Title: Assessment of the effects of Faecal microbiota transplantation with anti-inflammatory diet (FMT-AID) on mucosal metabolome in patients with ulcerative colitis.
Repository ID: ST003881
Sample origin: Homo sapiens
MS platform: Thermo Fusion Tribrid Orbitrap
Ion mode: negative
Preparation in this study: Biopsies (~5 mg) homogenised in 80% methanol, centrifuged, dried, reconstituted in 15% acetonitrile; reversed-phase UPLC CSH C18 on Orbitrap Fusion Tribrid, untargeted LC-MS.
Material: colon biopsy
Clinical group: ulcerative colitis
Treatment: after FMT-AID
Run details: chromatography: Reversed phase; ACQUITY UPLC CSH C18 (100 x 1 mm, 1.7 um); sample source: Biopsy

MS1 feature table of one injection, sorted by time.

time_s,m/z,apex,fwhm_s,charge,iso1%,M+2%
644,275.169,1.0e5,130,1,15,-
644,403.262,4.6e4,119,1,32,-
644,518.250,3.6e4,11,-,-,-
644,474.286,2.9e4,84,-,-,-
644,421.227,2.5e4,116,-,-,-
644,337.184,2.3e4,75,-,-,-
644,325.238,2.1e4,11,-,-,-
644,325.119,1.6e4,61,-,-,-
644,270.216,1.2e4,14,-,-,-
644,283.138,1.2e4,123,-,-,-
644,699.517,1.1e4,50,-,-,-
644,339.188,1.0e4,28,-,-,-
644,193.087,8.8e3,44,-,-,-
646,243.197,7.0e4,9,-,-,-
646,568.266,7.0e4,11,1,28,-
646,309.175,5.6e4,125,-,-,-
646,339.164,2.6e4,148,-,-,-
646,381.247,2.6e4,68,-,-,-
646,367.231,2.5e4,78,-,-,-
646,333.184,2.4e4,9,-,-,-
646,594.396,2.1e4,11,-,-,-
646,405.174,2.1e4,12,-,-,-
646,600.204,1.9e4,12,-,-,-
646,592.266,1.8e4,9,-,-,-
646,403.164,1.7e4,14,-,-,-
646,311.107,1.5e4,69,-,-,-
646,379.269,1.2e4,98,-,-,-
646,786.530,1.0e4,69,-,-,-
647,442.167,5.6e4,16,-,-,-
647,299.031,4.3e4,28,-,-,-
647,437.304,2.9e4,14,-,-,-
647,284.223,2.7e4,9,-,-,-
647,395.244,2.3e4,7,-,-,-
647,355.195,2.2e4,80,-,-,-
647,500.257,2.0e4,14,-,-,-
647,454.235,1.8e4,75,-,-,-
647,133.014,1.6e4,60,-,-,-
647,130.929,1.5e4,34,-,-,-
647,337.206,1.5e4,128,-,-,-
647,384.161,1.3e4,14,-,-,-
647,242.176,9.7e3,37,-,-,-
649,408.252,7.1e4,5,-,-,-
649,375.231,5.7e4,117,-,-,-
649,299.149,5.2e4,89,1,17,-
649,451.283,4.6e4,117,1,23,-
649,313.158,3.8e4,114,-,-,-
649,353.216,3.4e4,69,-,-,-
649,301.239,2.8e4,16,-,-,-
649,325.174,2.6e4,43,-,-,-
649,285.126,2.3e4,85,-,-,-
649,535.310,1.7e4,84,-,-,-
649,400.156,1.5e4,14,-,-,-
649,395.263,1.4e4,101,-,-,-
649,100.935,1.4e4,28,-,-,-
649,351.254,1.2e4,21,-,-,-
649,321.211,1.2e4,69,-,-,-
649,300.124,1.1e4,11,-,-,-
649,492.182,9.7e3,7,-,-,-
651,473.283,8.7e4,114,-,-,-
651,546.393,8.1e4,28,1,34,-
651,299.223,4.9e4,16,1,24,-
651,746.514,4.5e4,66,-,-,-
651,423.252,4.0e4,126,-,-,-
651,698.514,2.8e4,39,-,-,-
651,325.175,2.0e4,27,-,-,-
651,433.272,1.7e4,101,-,-,-
651,726.545,1.6e4,96,-,-,-
651,421.272,1.5e4,85,-,-,-
651,339.254,1.3e4,11,-,-,-
651,768.556,1.3e4,75,-,-,-
651,165.019,1.3e4,78,-,-,-
651,709.408,9.8e3,12,-,-,-
653,632.319,8.8e4,9,1,34,-
653,333.221,5.1e4,9,-,-,-
653,612.331,3.1e4,14,-,-,-
653,249.153,2.5e4,68,-,-,-
653,747.400,1.9e4,9,-,-,-
653,335.218,1.6e4,7,-,-,-
653,574.497,1.0e4,23,-,-,-
655,529.281,4.8e4,7,-,-,-
655,489.286,4.7e4,18,1,32,-
655,554.302,4.1e4,12,-,-,-
655,476.258,2.5e4,12,-,-,-
655,504.310,2.1e4,12,-,-,-
655,325.196,1.9e4,34,-,-,-
655,458.268,1.7e4,9,-,-,-
655,367.247,1.5e4,9,-,-,-
655,343.249,1.1e4,18,-,-,-
655,115.923,9.5e3,23,-,-,-
655,670.472,8.7e3,18,-,-,-
655,138.056,7.2e3,14,-,-,-
656,544.266,8.7e4,11,1,26,-
656,727.419,4.8e4,11,1,60,-
656,91.013,3.1e4,43,-,-,-
656,576.204,2.6e4,12,-,-,-
656,162.982,1.4e4,135,-,-,-
656,351.187,1.2e4,7,-,-,-
656,790.597,9.3e3,14,-,-,-
658,492.346,3.8e4,21,1,25,-
658,84.990,1.4e4,166,-,-,-
658,463.292,1.2e4,16,-,-,-
658,821.197,1.1e4,7,-,-,-
658,424.255,1.0e4,62,-,-,-
660,365.270,1.5e4,14,-,-,-
660,185.118,1.1e4,85,-,-,-
660,515.281,1.0e4,59,-,-,-
660,72.993,9.9e3,34,-,-,-
660,554.383,9.1e3,9,-,-,-
660,123.009,8.4e3,28,-,-,-
660,405.241,7.9e3,39,-,-,-
662,466.330,7.8e4,12,1,27,-
662,434.268,7.7e4,9,-,-,-
662,748.530,3.5e4,53,1,44,-
662,490.330,2.9e4,11,1,29,-
662,789.549,1.9e4,125,-,-,-
662,593.479,1.1e4,27,-,-,-
662,240.081,7.9e3,21,-,-,-
662,812.546,7.8e3,18,-,-,-
662,250.145,7.7e3,21,-,-,-
663,584.527,5.6e4,39,1,37,-
663,744.556,2.9e4,82,1,49,-
663,747.518,2.9e4,46,-,-,-
663,614.347,2.7e4,14,-,-,-
663,420.260,2.4e4,117,-,-,-
663,776.562,2.0e4,73,-,-,-
663,383.190,1.9e4,16,-,-,-
663,735.251,1.7e4,11,-,-,-
663,470.198,1.6e4,11,-,-,-
663,716.524,1.5e4,73,-,-,-
663,103.003,1.0e4,59,-,-,-
663,412.967,1.0e4,25,-,-,-
663,477.249,7.8e3,16,-,-,-
663,203.087,7.3e3,14,-,-,-
663,171.012,6.9e3,12,-,-,-
665,283.264,4.0e4,18,-,-,-
665,581.255,3.9e4,14,-,-,-
665,540.362,2.3e4,7,-,-,-
665,670.289,1.8e4,7,-,-,-
665,568.494,1.1e4,14,-,-,-
665,325.275,1.0e4,7,-,-,-
665,773.534,6.5e3,14,-,-,-
667,422.268,9.1e4,9,-,-,-
667,590.347,8.3e4,9,1,30,-
667,480.310,6.6e4,11,1,27,-
667,626.277,4.3e4,9,1,40,-
667,612.262,2.8e4,7,-,-,-
667,557.321,2.0e4,7,-,-,-
667,135.082,1.7e4,7,-,-,-
667,973.628,1.1e4,9,-,-,-
669,271.228,6.1e4,9,-,-,-
669,947.612,5.8e4,7,-,-,-
669,902.591,4.0e4,9,1,40,-
669,540.476,2.0e4,7,-,-,-
669,313.275,1.5e4,11,-,-,-
669,325.175,1.4e4,39,-,-,-
669,453.263,1.2e4,11,-,-,-
669,232.561,9.5e3,18,-,-,-
671,173.538,6.9e4,12,-,-,-
671,653.406,4.4e4,9,-,-,-
671,552.204,3.7e4,9,-,-,-
671,512.300,3.4e4,14,-,-,-
671,90.994,3.3e4,89,-,-,-
671,452.170,3.0e4,7,-,-,-
671,368.281,2.7e4,7,-,-,-
671,311.180,1.4e4,12,-,-,-
671,467.315,1.0e4,36,-,-,-
672,513.322,5.4e4,11,1,39,-
672,381.174,3.4e4,12,-,-,-
672,468.183,3.2e4,14,-,-,-
672,381.338,3.1e4,44,-,-,-
672,429.180,1.5e4,12,-,-,-
672,333.269,8.6e3,50,-,-,-
672,295.138,6.5e3,9,-,-,-
674,802.561,1.0e5,50,1,49,-
674,826.561,8.8e4,48,1,50,-
674,377.283,4.9e4,84,-,-,-
674,691.398,2.0e4,7,-,-,-
674,749.572,1.5e4,34,-,-,-
674,355.264,1.3e4,11,-,-,-
674,363.267,1.3e4,78,-,-,-
674,410.177,9.0e3,16,-,-,-
674,436.292,8.7e3,16,-,-,-
676,556.318,5.9e4,9,-,-,-
676,652.293,2.9e4,9,-,-,-
676,554.479,2.4e4,57,-,-,-
676,638.277,1.8e4,7,-,-,-
676,518.361,1.5e4,18,-,-,-
676,112.023,8.9e3,14,-,-,-
678,731.405,5.6e4,9,1,51,40
678,506.325,3.0e4,12,-,-,-
678,77.270,2.8e4,7,-,-,-
678,478.320,2.5e4,9,-,-,-
678,448.283,2.5e4,11,-,-,-
678,741.434,2.0e4,7,-,-,-
678,558.314,1.8e4,11,-,-,-
678,175.078,1.4e4,139,-,-,-
678,311.179,1.1e4,16,-,-,-
678,342.265,1.1e4,7,-,-,-
679,957.597,4.5e4,7,-,-,-
679,999.643,3.6e4,7,-,-,-
